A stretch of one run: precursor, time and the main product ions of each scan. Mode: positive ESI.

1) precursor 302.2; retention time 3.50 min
302.2 [88]
285.2 [80]
284.1 [999]
274.2 [32]
267.2 [25]
266.2 [538]
257.1 [33]
256.1 [578]
254.1 [135]
248.1 [158]
242.1 [29]
240.1 [66]
239.1 [54]
238.1 [274]
236.2 [168]
234.3 [26]
224.1 [28]
222.1 [75]
220.1 [115]
212.1 [45]
210.0 [163]
208.1 [105]
198.0 [115]
197.3 [27]
196.0 [423]
157.9 [360]
141.1 [25]
116.0 [25]
115.0 [41]
112.0 [26]

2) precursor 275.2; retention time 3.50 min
258.1 [132]
257.1 [213]
256.1 [227]
247.2 [26]
245.3 [22]
240.1 [224]
239.1 [85]
238.1 [50]
232.3 [20]
228.0 [74]
222.1 [93]
216.0 [70]
215.0 [191]
214.1 [66]
212.1 [60]
210.0 [38]
200.0 [43]
198.1 [39]
197.0 [170]
175.0 [999]
173.9 [80]
169.7 [39]
158.0 [77]
157.0 [73]
140.0 [42]
129.9 [31]
116.0 [29]
112.0 [50]

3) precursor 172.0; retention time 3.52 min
172.0 [78]
155.0 [109]
154.0 [403]
136.9 [78]
130.0 [999]
112.9 [43]
111.9 [46]
69.9 [102]

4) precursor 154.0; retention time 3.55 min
154.0 [426]
145.6 [20]
144.8 [49]
137.0 [113]
136.0 [190]
134.8 [59]
125.9 [180]
124.9 [74]
122.1 [37]
112.0 [999]
110.9 [69]
108.0 [28]
96.4 [26]
94.0 [264]
92.6 [21]
86.0 [60]
83.8 [186]
69.8 [186]

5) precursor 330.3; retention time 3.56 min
314.3 [34]
313.2 [196]
312.2 [290]
311.1 [23]
299.2 [76]
298.2 [999]
296.1 [86]
289.2 [85]
281.2 [21]
280.2 [105]
278.0 [30]
272.1 [144]
271.2 [125]
270.1 [22]
262.1 [42]
260.1 [84]
254.1 [56]
253.2 [21]
236.0 [378]
235.2 [111]
225.0 [26]
224.0 [37]
191.9 [28]
186.1 [23]
154.0 [60]
144.0 [24]

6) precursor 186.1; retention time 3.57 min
186.1 [61]
169.0 [280]
168.3 [34]
154.0 [221]
144.0 [999]
137.0 [37]
129.9 [20]
126.9 [165]
126.1 [22]
70.0 [117]

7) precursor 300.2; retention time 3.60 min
282.1 [999]
272.1 [184]
268.1 [51]
264.1 [136]
254.2 [71]
252.1 [84]
240.2 [26]
236.1 [133]
234.1 [33]
210.0 [369]
163.9 [39]

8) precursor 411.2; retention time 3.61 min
394.2 [295]
393.2 [411]
392.3 [306]
383.2 [59]
382.3 [80]
377.2 [98]
376.2 [451]
375.4 [69]
369.1 [363]
367.4 [232]
366.7 [52]
365.2 [54]
353.2 [47]
352.2 [471]
351.3 [137]
348.1 [80]
334.1 [219]
333.3 [127]
330.3 [51]
324.2 [205]
323.2 [68]
320.2 [102]
317.2 [71]
316.1 [378]
315.2 [90]
306.2 [173]
305.2 [54]
288.1 [99]
236.1 [82]
224.1 [47]
218.1 [63]
194.1 [63]
193.0 [999]
175.0 [326]
147.0 [59]
141.0 [54]

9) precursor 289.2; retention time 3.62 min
271.1 [999]
270.1 [46]
256.2 [24]
253.1 [259]
241.0 [24]
235.1 [214]
223.0 [24]
217.0 [170]
211.1 [55]
199.1 [28]
193.1 [51]
189.0 [22]
181.0 [36]
175.1 [63]

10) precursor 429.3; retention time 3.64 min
412.2 [42]
411.2 [264]
410.2 [398]
400.4 [26]
398.3 [21]
397.3 [34]
396.2 [24]
393.2 [35]
392.3 [36]
385.4 [40]
384.3 [58]
383.3 [25]
370.3 [29]
369.3 [51]
367.2 [22]
366.3 [27]
356.2 [23]
341.1 [53]
306.3 [28]
303.3 [42]
302.1 [337]
301.1 [21]
300.2 [83]
297.1 [22]
296.1 [81]
282.1 [43]
266.2 [29]
256.1 [27]
210.2 [28]
176.1 [37]
175.0 [999]
158.0 [47]
157.0 [25]

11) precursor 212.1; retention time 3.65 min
212.1 [58]
195.0 [38]
194.1 [145]
193.0 [110]
184.0 [844]
181.9 [50]
181.0 [24]
180.0 [30]
174.9 [28]
169.0 [21]
167.1 [24]
166.0 [999]
165.0 [36]
142.0 [28]
141.1 [23]
96.0 [22]

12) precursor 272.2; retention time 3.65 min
272.1 [21]
255.1 [67]
254.0 [505]
253.1 [65]
240.1 [999]
236.1 [71]
230.1 [27]
226.1 [118]
222.0 [31]
212.2 [58]
211.4 [28]
208.1 [422]
186.1 [33]
184.0 [49]
182.1 [26]
169.1 [27]
157.9 [22]

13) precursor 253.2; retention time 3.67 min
236.1 [999]
235.1 [371]
234.2 [25]
225.1 [498]
223.0 [43]
218.1 [36]
217.0 [72]
211.1 [21]
209.1 [27]
208.0 [61]
207.0 [34]
197.3 [20]
193.1 [146]
192.1 [127]
191.0 [69]
190.0 [44]
181.1 [296]
166.0 [39]
165.1 [518]
164.0 [128]
150.1 [30]
149.1 [30]
147.0 [56]
122.0 [34]
112.0 [61]

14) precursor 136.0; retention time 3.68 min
136.0 [397]
119.5 [21]
118.9 [865]
118.0 [90]
107.8 [89]
107.0 [194]
105.8 [21]
103.9 [45]
93.9 [999]
92.9 [101]
90.9 [31]

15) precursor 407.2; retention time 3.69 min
390.2 [53]
389.3 [130]
388.2 [112]
375.3 [23]
374.2 [22]
362.2 [33]
360.3 [20]
347.2 [28]
346.2 [21]
317.1 [21]
246.1 [31]
244.9 [999]
227.0 [692]
203.1 [100]
184.9 [71]

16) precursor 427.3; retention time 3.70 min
410.3 [152]
409.2 [999]
408.2 [268]
399.3 [62]
397.3 [42]
396.2 [51]
395.3 [66]
392.2 [105]
391.2 [108]
383.2 [257]
382.1 [69]
381.2 [119]
368.3 [89]
367.2 [97]
366.4 [54]
365.2 [52]
349.2 [60]
348.2 [44]
346.2 [103]
337.3 [53]
336.2 [61]
332.3 [60]
321.0 [87]
305.2 [206]
302.3 [143]
301.3 [43]
300.2 [45]
291.3 [80]
290.2 [110]
265.1 [75]
264.1 [54]
261.0 [96]
233.2 [82]
231.0 [158]
185.1 [94]
175.1 [541]

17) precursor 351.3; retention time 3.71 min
351.1 [39]
341.6 [62]
335.3 [37]
334.1 [652]
333.1 [999]
323.4 [36]
321.0 [30]
319.2 [48]
316.2 [43]
315.1 [43]
308.6 [25]
307.3 [66]
305.2 [28]
292.1 [87]
291.2 [399]
290.1 [78]
289.1 [41]
274.1 [22]
273.3 [52]
265.2 [26]
236.1 [21]
201.2 [39]
177.0 [626]
175.1 [331]
158.0 [331]
157.0 [65]
139.0 [40]

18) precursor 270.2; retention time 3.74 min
256.0 [27]
253.1 [127]
252.1 [999]
251.2 [122]
242.2 [87]
239.9 [66]
238.1 [281]
237.0 [31]
235.1 [35]
234.1 [239]
233.2 [29]
228.2 [26]
226.2 [24]
225.2 [23]
224.1 [139]
223.4 [33]
222.0 [49]
213.1 [25]
211.1 [52]
210.1 [483]
209.0 [53]
208.1 [22]
206.1 [66]
192.1 [42]
185.1 [65]
180.0 [459]
176.2 [21]
174.0 [28]
163.4 [21]
149.9 [22]
137.0 [50]
136.0 [53]
111.0 [35]
96.9 [23]
83.0 [21]

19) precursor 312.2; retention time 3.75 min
312.2 [99]
303.8 [82]
302.7 [147]
298.1 [89]
297.0 [102]
295.9 [66]
295.2 [305]
294.1 [999]
293.4 [208]
291.8 [78]
290.8 [80]
288.8 [87]
284.1 [76]
280.3 [724]
278.2 [71]
276.2 [309]
270.2 [99]
268.0 [77]
266.1 [178]
265.4 [154]
262.3 [58]
256.3 [131]
255.2 [60]
253.2 [76]
252.2 [320]
250.1 [146]
239.3 [77]
234.2 [119]
226.1 [86]
222.2 [302]
196.2 [166]
188.0 [59]
176.2 [72]
165.2 [66]
139.9 [60]
114.0 [54]

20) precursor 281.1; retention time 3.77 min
272.1 [73]
271.3 [53]
266.3 [34]
265.1 [125]
264.3 [129]
263.1 [558]
262.2 [999]
259.1 [32]
253.1 [27]
252.0 [42]
250.1 [25]
249.0 [60]
248.3 [28]
245.3 [54]
244.2 [36]
238.2 [71]
237.4 [56]
236.2 [67]
235.1 [261]
234.4 [116]
222.2 [83]
221.1 [257]
220.0 [116]
219.1 [25]
217.0 [46]
211.0 [41]
208.1 [27]
207.0 [27]
206.0 [216]
200.0 [370]
198.9 [36]
193.9 [67]
192.5 [36]
191.0 [164]
190.2 [28]
174.9 [35]

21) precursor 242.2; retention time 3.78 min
242.1 [30]
226.2 [24]
225.1 [42]
224.1 [106]
223.1 [21]
214.1 [141]
212.1 [131]
211.2 [30]
210.0 [999]
196.9 [32]
196.0 [387]
184.1 [25]

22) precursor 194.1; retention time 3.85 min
194.2 [49]
185.5 [60]
179.0 [99]
177.1 [39]
176.0 [809]
167.2 [59]
166.0 [553]
164.0 [105]
162.0 [137]
158.9 [117]
158.0 [128]
154.0 [55]
152.1 [52]
150.0 [59]
148.0 [408]
138.1 [132]
135.9 [26]
134.3 [114]
132.9 [28]
126.1 [155]
125.0 [33]
124.1 [73]
123.3 [56]
111.7 [28]
110.0 [58]
108.9 [999]
97.9 [442]
95.9 [39]
85.9 [215]
80.8 [100]

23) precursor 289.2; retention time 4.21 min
271.2 [999]
253.1 [310]
241.2 [29]
235.1 [167]
223.1 [36]
217.1 [203]
211.0 [55]
193.1 [71]
189.1 [32]
181.0 [31]
175.0 [77]

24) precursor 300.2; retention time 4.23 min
282.1 [999]
272.2 [105]
264.1 [114]
254.1 [76]
252.1 [60]
236.1 [106]
210.1 [334]
164.1 [28]

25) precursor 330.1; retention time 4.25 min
313.2 [172]
312.3 [179]
311.3 [112]
298.1 [999]
294.4 [20]
286.5 [28]
280.2 [112]
270.2 [24]
262.2 [33]
240.2 [29]
239.1 [30]
236.1 [24]
187.1 [21]
154.0 [46]
144.1 [21]

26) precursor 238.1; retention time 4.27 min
238.0 [32]
223.0 [36]
222.2 [34]
221.2 [31]
220.1 [180]
219.2 [82]
210.1 [216]
209.2 [69]
208.1 [59]
206.9 [152]
206.1 [39]
196.0 [42]
195.2 [44]
192.6 [25]
191.9 [999]
180.4 [22]
177.1 [38]
170.1 [46]
169.3 [20]
164.0 [292]
154.0 [50]
141.9 [100]
130.0 [55]
113.9 [25]
109.0 [350]
96.9 [147]
83.9 [42]
81.0 [40]

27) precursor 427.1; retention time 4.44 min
410.3 [42]
409.3 [333]
408.3 [128]
399.2 [26]
397.3 [25]
395.2 [39]
392.2 [82]
383.3 [349]
382.4 [24]
367.1 [59]
353.4 [50]
351.2 [52]
350.1 [85]
349.2 [37]
348.4 [70]
347.0 [41]
346.2 [70]
318.2 [51]
316.1 [23]
315.1 [186]
306.2 [36]
305.2 [328]
298.1 [54]
297.0 [328]
270.2 [30]
248.2 [30]
233.1 [244]
231.0 [345]
225.0 [28]
203.0 [27]
201.1 [50]
196.1 [87]
185.0 [256]
175.0 [999]
173.1 [35]
158.1 [52]

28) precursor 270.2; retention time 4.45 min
253.0 [21]
252.1 [524]
251.1 [143]
242.3 [24]
241.4 [26]
240.3 [49]
237.0 [32]
234.0 [483]
227.8 [21]
224.0 [41]
222.1 [38]
215.9 [23]
210.1 [285]
192.1 [38]
185.0 [177]
180.9 [20]
180.0 [999]
150.0 [44]
139.1 [29]
125.0 [36]
123.0 [23]
111.0 [56]
96.9 [75]
82.9 [34]

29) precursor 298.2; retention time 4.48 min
282.2 [110]
281.2 [30]
280.1 [999]
263.3 [24]
262.2 [696]
251.9 [37]
250.2 [133]
238.2 [35]
234.0 [53]
220.2 [35]
208.2 [24]
206.1 [163]
194.1 [25]
180.1 [22]
154.0 [32]

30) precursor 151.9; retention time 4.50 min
152.0 [323]
149.2 [82]
143.0 [153]
135.6 [80]
134.1 [303]
132.9 [541]
130.4 [45]
129.0 [305]
126.9 [30]
124.0 [902]
123.1 [999]
121.1 [64]
119.9 [130]
118.8 [113]
111.1 [38]
109.9 [162]
108.9 [606]
108.0 [124]
107.0 [56]
106.2 [33]
105.1 [85]
96.2 [189]
95.0 [489]
93.0 [236]
90.9 [28]
89.9 [58]
84.9 [48]
81.2 [35]
70.1 [30]

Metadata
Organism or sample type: Actaea racemosa
Acquired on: LTQ XL
Preparation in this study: Plant material and supplements extracted; some extracts fractionated by water-methanol steps; analysed by LC-MS/MS on an LTQ XL.
Material: commercial supplement
Dataset: Analysis of botanicals and botanical supplements by LC-MS/MS-based molecular networking: approaches for annotating plant metabolites and authentication
